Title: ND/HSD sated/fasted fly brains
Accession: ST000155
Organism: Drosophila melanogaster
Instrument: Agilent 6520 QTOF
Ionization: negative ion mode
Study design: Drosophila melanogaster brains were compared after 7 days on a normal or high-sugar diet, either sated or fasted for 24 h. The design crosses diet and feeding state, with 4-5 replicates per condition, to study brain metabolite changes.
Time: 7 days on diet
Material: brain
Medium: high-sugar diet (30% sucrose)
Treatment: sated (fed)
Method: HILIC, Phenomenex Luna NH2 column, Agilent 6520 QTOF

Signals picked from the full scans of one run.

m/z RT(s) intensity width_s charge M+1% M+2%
335.217 334 8.7e2 34 - - -
295.179 335 2.7e3 24 1 24 -
121.029 335 1.0e3 31 - - -
233.046 335 7.2e2 20 - - -
821.522 335 7.1e2 16 1 57 -
467.144 336 1.4e3 27 - - -
327.169 336 9.8e2 8 - - -
161.045 337 8.9e2 25 - - -
215.036 338 1.4e3 5 - - -
807.991 338 7.1e2 65 - - -
402.137 339 1.2e3 8 1 34 -
208.068 339 1.2e3 18 - - -
375.221 340 9.9e2 9 - - -
138.941 340 8.6e2 50 - - -
653.281 340 7.8e2 30 - - -
251.201 341 1.5e3 29 - - -
402.132 343 1.3e3 64 1 34 -
230.211 343 1.0e3 7 - - -
350.210 343 7.0e2 13 - - -
192.901 343 6.9e2 24 - - -
176.930 343 6.9e2 18 - - -
208.072 344 1.3e3 35 - - -
379.247 344 9.8e2 18 - - -
439.109 344 7.0e2 14 - - -
239.201 345 2.7e3 31 - - -
327.166 345 1.0e3 10 - - -
254.960 346 7.1e2 19 - - -
345.171 347 1.6e3 33 1 38 -
439.271 347 8.5e2 28 - - -
129.090 347 7.9e2 53 - - -
130.085 348 7.3e2 12 - - -
243.050 348 7.3e2 12 - - -
683.225 349 1.3e3 35 - - -
781.485 349 8.4e2 26 - - -
509.287 349 7.3e2 14 - - -
399.071 350 1.2e3 44 - - -
205.160 350 8.0e2 47 - - -
134.973 350 7.9e2 44 - - -
712.491 350 7.7e2 28 - - -
570.326 350 7.1e2 12 - - -
